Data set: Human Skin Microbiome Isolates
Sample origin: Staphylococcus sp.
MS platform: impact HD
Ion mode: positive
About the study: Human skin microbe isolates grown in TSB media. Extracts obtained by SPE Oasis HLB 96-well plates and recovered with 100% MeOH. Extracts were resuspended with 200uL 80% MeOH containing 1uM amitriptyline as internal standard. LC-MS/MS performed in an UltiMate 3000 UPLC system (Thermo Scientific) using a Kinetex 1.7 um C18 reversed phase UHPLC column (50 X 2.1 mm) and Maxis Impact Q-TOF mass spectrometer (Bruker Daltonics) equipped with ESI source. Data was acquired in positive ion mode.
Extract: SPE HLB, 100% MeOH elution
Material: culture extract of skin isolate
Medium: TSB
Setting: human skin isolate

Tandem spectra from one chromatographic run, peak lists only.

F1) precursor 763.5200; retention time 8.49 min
MZ = [59.0244, 101.0409, 102.0434, 102.0961, 495.2622, 496.2646, 551.3267, 552.3257, 607.3929, 608.3978, 663.4547, 664.4534, 666.3183];
height = [5, 100, 14, 23, 19, 7, 31, 11, 21, 10, 21, 6, 5];

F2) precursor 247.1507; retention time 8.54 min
MZ = [83.0277, 107.0309, 120.0530, 124.0597, 125.0619, 148.0614, 149.0657, 165.0900, 189.0903];
height = [3, 6, 2, 100, 3, 25, 4, 11, 2];

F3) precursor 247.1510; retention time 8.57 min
MZ = [83.0268, 107.0299, 124.0593, 125.0614, 148.0622, 165.0903];
height = [3, 9, 100, 11, 34, 13];

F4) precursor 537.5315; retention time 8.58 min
MZ = [254.2309, 256.2506, 281.2824, 282.2661, 283.2684, 284.2824, 299.2944, 300.2990, 310.2952, 311.2821];
height = [3, 3, 12, 100, 19, 3, 13, 4, 3, 4];

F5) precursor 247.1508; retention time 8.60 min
MZ = [107.0308, 124.0593, 125.0616, 148.0623, 149.0624, 165.0905, 189.0936];
height = [10, 100, 5, 20, 3, 8, 2];

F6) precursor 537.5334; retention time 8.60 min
MZ = [256.2451, 281.2820, 282.2654, 283.2698, 284.2787, 299.2928, 300.2972, 537.5359];
height = [2, 15, 100, 22, 4, 15, 5, 2];

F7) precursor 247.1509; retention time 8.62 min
MZ = [83.0272, 107.0310, 120.0524, 124.0595, 125.0635, 148.0631, 149.0660, 165.0901];
height = [4, 9, 2, 100, 4, 24, 3, 10];

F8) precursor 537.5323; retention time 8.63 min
MZ = [281.2814, 282.2659, 283.2695, 299.2925, 300.2972];
height = [15, 100, 21, 16, 4];

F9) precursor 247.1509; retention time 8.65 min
MZ = [107.0305, 124.0595, 125.0625, 148.0627, 149.0656, 165.0904, 189.0924];
height = [7, 100, 4, 22, 2, 11, 2];

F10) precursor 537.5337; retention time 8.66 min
MZ = [256.2491, 281.2812, 282.2661, 283.2690, 299.2936, 300.2963];
height = [2, 16, 100, 19, 12, 4];

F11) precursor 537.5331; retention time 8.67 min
MZ = [281.2821, 282.2660, 283.2684, 284.2734, 299.2943, 300.2952];
height = [14, 100, 24, 3, 14, 3];

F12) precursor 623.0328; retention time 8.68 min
MZ = [204.9541, 269.9216, 274.9171, 289.9291, 290.9146, 291.9262, 311.9366, 331.9402, 333.9370, 351.9503, 353.9438, 393.9613, 413.9722, 415.9668, 455.9804, 457.9836, 475.9896, 477.9854, 540.0030, 541.0071, 558.0151, 623.0303];
height = [5, 8, 6, 8, 5, 5, 7, 15, 5, 10, 8, 28, 17, 15, 21, 9, 28, 42, 100, 10, 38, 87];

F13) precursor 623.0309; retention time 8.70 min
MZ = [204.9572, 289.9341, 290.9159, 291.9282, 311.9359, 329.9474, 331.9411, 349.9533, 351.9531, 352.9316, 353.9457, 393.9637, 413.9729, 415.9663, 455.9833, 457.9783, 475.9893, 477.9852, 540.0042, 541.0065, 558.0164, 623.0317];
height = [5, 8, 5, 6, 5, 4, 13, 5, 11, 5, 6, 27, 17, 8, 19, 7, 18, 40, 100, 9, 30, 63];

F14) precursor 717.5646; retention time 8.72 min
MZ = [176.9711, 194.9826, 226.9331, 551.3218, 649.5737, 650.5757, 651.5793, 714.3550];
height = [3, 16, 3, 3, 100, 38, 9, 2];

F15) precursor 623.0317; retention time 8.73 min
MZ = [289.9316, 290.9150, 292.9141, 311.9423, 331.9441, 333.9400, 351.9486, 353.9486, 393.9641, 395.9599, 413.9704, 415.9670, 416.9551, 455.9832, 457.9760, 475.9906, 477.9857, 478.9757, 540.0040, 541.0085, 558.0168, 623.0320];
height = [7, 5, 4, 5, 13, 5, 10, 6, 15, 4, 17, 11, 4, 19, 5, 21, 48, 4, 100, 8, 35, 79];

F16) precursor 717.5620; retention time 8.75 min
MZ = [194.9818, 523.4728, 649.5748, 650.5784, 651.5844];
height = [12, 3, 100, 35, 10];

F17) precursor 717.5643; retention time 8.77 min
MZ = [90.9449, 136.9913, 158.9400, 194.9831, 523.4688, 524.4728, 649.5743, 650.5776, 651.5812];
height = [5, 9, 9, 32, 8, 5, 100, 50, 13];

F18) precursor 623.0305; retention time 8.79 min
MZ = [125.9646, 274.9180, 287.9326, 289.9296, 331.9473, 351.9534, 353.9487, 354.9277, 393.9620, 395.9591, 413.9731, 415.9630, 455.9821, 457.9814, 475.9904, 477.9854, 540.0036, 541.0096, 558.0144, 623.0320];
height = [4, 4, 5, 8, 8, 8, 5, 4, 28, 5, 15, 10, 16, 10, 15, 34, 100, 12, 30, 80];

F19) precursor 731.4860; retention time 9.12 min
MZ = [80.9142, 107.9371, 109.0726, 158.9425, 194.9833, 196.9836, 226.9326, 537.4868, 538.4924, 539.4914, 559.4623, 560.4755, 663.5921, 687.4408, 688.4520, 731.4853];
height = [3, 3, 4, 5, 100, 3, 8, 12, 5, 4, 6, 2, 4, 4, 4, 13];

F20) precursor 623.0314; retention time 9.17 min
MZ = [125.9641, 269.9221, 274.9159, 289.9301, 331.9430, 333.9394, 351.9492, 352.9379, 353.9474, 393.9640, 395.9623, 413.9677, 415.9681, 455.9819, 457.9790, 475.9877, 477.9856, 478.9890, 540.0046, 541.0076, 558.0142, 623.0309];
height = [4, 4, 3, 5, 11, 4, 8, 3, 5, 20, 4, 12, 11, 20, 8, 20, 34, 5, 100, 9, 31, 79];

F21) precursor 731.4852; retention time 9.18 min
MZ = [90.9429, 158.9378, 194.9827, 195.9870, 226.9359, 239.2221, 537.4837, 538.4838, 663.5880, 687.4386, 731.4904];
height = [2, 5, 100, 4, 7, 3, 16, 6, 4, 3, 12];

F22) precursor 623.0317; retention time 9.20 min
MZ = [125.9629, 287.9329, 289.9323, 291.9250, 329.9479, 331.9458, 333.9378, 351.9508, 393.9638, 395.9578, 413.9691, 415.9672, 455.9829, 457.9781, 475.9901, 477.9853, 540.0040, 541.0045, 558.0150, 623.0310];
height = [4, 4, 8, 4, 4, 10, 4, 9, 25, 4, 16, 14, 20, 5, 22, 39, 100, 8, 34, 76];

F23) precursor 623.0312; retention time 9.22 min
MZ = [269.9231, 287.9345, 289.9330, 290.9193, 291.9265, 331.9419, 351.9494, 352.9373, 353.9478, 391.9644, 393.9639, 395.9562, 413.9704, 415.9658, 455.9819, 457.9764, 475.9895, 477.9859, 540.0038, 541.0049, 558.0175, 623.0322];
height = [4, 6, 8, 5, 5, 14, 6, 5, 5, 5, 23, 5, 19, 13, 21, 4, 28, 36, 100, 10, 30, 91];

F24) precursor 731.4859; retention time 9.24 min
MZ = [158.9411, 176.9702, 184.8675, 194.9829, 195.9863, 200.9318, 226.9330, 243.9253, 320.8562, 388.8413, 401.1998, 475.2425, 535.4734, 537.4863, 538.4793, 539.4835, 559.4705, 664.5939, 729.4598, 731.4834];
height = [8, 2, 2, 100, 9, 3, 9, 3, 4, 2, 2, 4, 2, 22, 5, 2, 3, 2, 2, 11];

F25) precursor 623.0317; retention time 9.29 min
MZ = [216.9032, 226.9330, 289.9311, 290.9162, 329.9459, 331.9439, 333.9413, 351.9502, 353.9443, 373.9568, 393.9626, 413.9710, 415.9653, 455.9829, 457.9780, 475.9890, 477.9857, 478.9847, 540.0034, 541.0044, 558.0163, 623.0310];
height = [5, 7, 6, 6, 6, 15, 4, 11, 5, 5, 28, 14, 16, 23, 9, 24, 41, 5, 100, 10, 39, 81];

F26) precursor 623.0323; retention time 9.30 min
MZ = [125.9641, 245.9205, 269.9227, 289.9302, 290.9160, 291.9249, 311.9357, 331.9431, 349.9548, 351.9510, 353.9454, 393.9629, 413.9699, 415.9658, 455.9822, 457.9775, 475.9897, 477.9847, 540.0032, 541.0055, 558.0150, 623.0309];
height = [4, 5, 5, 7, 4, 5, 5, 12, 5, 10, 5, 24, 18, 16, 22, 6, 24, 38, 100, 10, 38, 79];

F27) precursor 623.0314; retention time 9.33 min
MZ = [269.9231, 287.9338, 289.9306, 290.9157, 291.9267, 309.9402, 331.9433, 333.9390, 351.9484, 353.9468, 373.9545, 393.9631, 413.9711, 415.9659, 455.9811, 457.9796, 475.9896, 477.9850, 540.0048, 541.0040, 558.0162, 623.0323];
height = [5, 4, 8, 6, 5, 5, 13, 6, 9, 6, 5, 23, 17, 14, 22, 7, 24, 40, 100, 7, 31, 80];

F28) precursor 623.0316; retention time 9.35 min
MZ = [269.9227, 289.9310, 290.9139, 311.9364, 329.9489, 331.9443, 333.9391, 351.9517, 353.9466, 373.9557, 393.9636, 395.9592, 413.9702, 415.9666, 455.9824, 457.9768, 475.9904, 477.9849, 540.0044, 541.0035, 558.0153, 623.0318];
height = [5, 8, 6, 4, 5, 11, 4, 9, 6, 4, 22, 4, 15, 15, 20, 6, 24, 40, 100, 10, 32, 81];

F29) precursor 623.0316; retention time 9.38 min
MZ = [269.9233, 287.9348, 289.9308, 290.9143, 291.9249, 331.9442, 333.9396, 351.9506, 353.9462, 373.9565, 393.9630, 395.9586, 413.9709, 415.9666, 455.9836, 457.9792, 475.9888, 477.9851, 540.0038, 541.0055, 558.0155, 623.0317];
height = [5, 6, 6, 5, 5, 12, 5, 11, 5, 5, 27, 5, 15, 15, 22, 7, 23, 39, 100, 10, 34, 76];

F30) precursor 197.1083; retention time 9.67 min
MZ = [70.0296, 70.9228, 72.9021, 90.9153, 98.0288, 98.9437, 111.9550, 114.9191, 116.9558, 124.0842, 130.9738, 132.9316, 141.1140, 142.9281, 150.9438, 153.0418, 154.0490, 155.9496, 168.9555, 169.1134, 173.9649, 197.1096];
height = [27, 15, 32, 9, 21, 33, 14, 8, 13, 38, 9, 100, 7, 21, 94, 8, 48, 22, 11, 13, 9, 23];

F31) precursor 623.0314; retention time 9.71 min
MZ = [125.9641, 269.9230, 287.9344, 289.9304, 290.9148, 291.9250, 329.9476, 331.9438, 351.9509, 353.9468, 393.9623, 395.9593, 413.9699, 415.9650, 455.9825, 457.9786, 475.9888, 477.9846, 540.0038, 541.0070, 558.0146, 623.0311];
height = [4, 5, 5, 7, 5, 4, 4, 13, 10, 5, 24, 4, 15, 14, 21, 6, 24, 40, 100, 10, 35, 88];

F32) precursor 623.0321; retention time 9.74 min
MZ = [269.9219, 287.9343, 289.9304, 290.9153, 329.9479, 331.9436, 333.9398, 351.9500, 353.9460, 373.9557, 393.9630, 395.9574, 413.9702, 415.9666, 455.9828, 457.9781, 475.9890, 477.9846, 540.0035, 541.0060, 558.0143, 623.0317];
height = [6, 6, 8, 5, 5, 13, 5, 11, 5, 5, 25, 5, 16, 14, 21, 7, 26, 41, 100, 10, 35, 82];

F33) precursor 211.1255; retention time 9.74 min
MZ = [70.0297, 72.0077, 74.9757, 86.0631, 90.8712, 92.9880, 98.0295, 98.9441, 111.9983, 114.0628, 122.9947, 130.9739, 131.9040, 138.1019, 148.9875, 153.0404, 154.0508, 155.0569, 155.1314, 164.9613, 183.1285, 211.1253];
height = [54, 8, 7, 11, 18, 9, 59, 7, 9, 38, 7, 11, 10, 58, 8, 13, 100, 14, 20, 10, 19, 79];

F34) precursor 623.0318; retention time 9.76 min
MZ = [269.9226, 287.9338, 289.9304, 290.9145, 291.9257, 311.9364, 331.9439, 351.9495, 353.9464, 373.9567, 393.9632, 395.9601, 413.9701, 415.9658, 455.9830, 457.9785, 475.9896, 477.9848, 540.0041, 541.0055, 558.0146, 623.0315];
height = [5, 4, 7, 5, 4, 5, 13, 10, 5, 5, 23, 5, 16, 13, 20, 7, 25, 42, 100, 9, 35, 82];

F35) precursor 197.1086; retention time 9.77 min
MZ = [70.0299, 70.9227, 72.0459, 72.9015, 98.0290, 98.9427, 100.0450, 114.9186, 116.9443, 124.0844, 130.9748, 132.9319, 141.1146, 142.9287, 150.9449, 153.0432, 154.0491, 155.9495, 168.9570, 169.1109, 173.9610, 197.1081];
height = [46, 28, 9, 23, 36, 20, 17, 20, 9, 49, 12, 85, 17, 27, 82, 18, 100, 13, 13, 41, 20, 28];

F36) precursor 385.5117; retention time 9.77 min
MZ = [129.0743, 130.9752, 134.9493, 148.9878, 164.9629, 175.0272, 176.9859, 186.9258, 191.0032, 205.9467, 209.0128, 211.1252, 301.0258, 319.0399, 320.0451, 321.0357, 322.0392, 331.9414, 337.0483, 339.0429, 343.0848, 344.0837];
height = [7, 25, 6, 27, 23, 8, 11, 8, 7, 7, 6, 8, 18, 100, 7, 16, 6, 7, 20, 7, 7, 6];

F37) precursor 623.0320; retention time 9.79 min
MZ = [125.9641, 269.9236, 289.9303, 291.9263, 329.9475, 331.9438, 333.9393, 351.9508, 353.9462, 373.9557, 393.9635, 395.9606, 413.9700, 415.9664, 455.9821, 457.9779, 475.9900, 477.9854, 540.0038, 541.0067, 558.0153, 623.0320];
height = [5, 5, 9, 5, 5, 15, 5, 11, 5, 5, 25, 5, 17, 14, 22, 8, 27, 43, 100, 9, 33, 81];

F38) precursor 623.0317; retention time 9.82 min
MZ = [269.9224, 289.9303, 290.9147, 329.9479, 331.9431, 333.9389, 351.9507, 352.9346, 353.9472, 393.9627, 395.9599, 413.9703, 415.9658, 455.9823, 457.9780, 475.9897, 477.9852, 478.9816, 540.0038, 541.0065, 558.0156, 623.0321];
height = [5, 7, 5, 5, 14, 5, 10, 4, 5, 23, 4, 16, 14, 22, 7, 24, 42, 4, 100, 9, 33, 79];
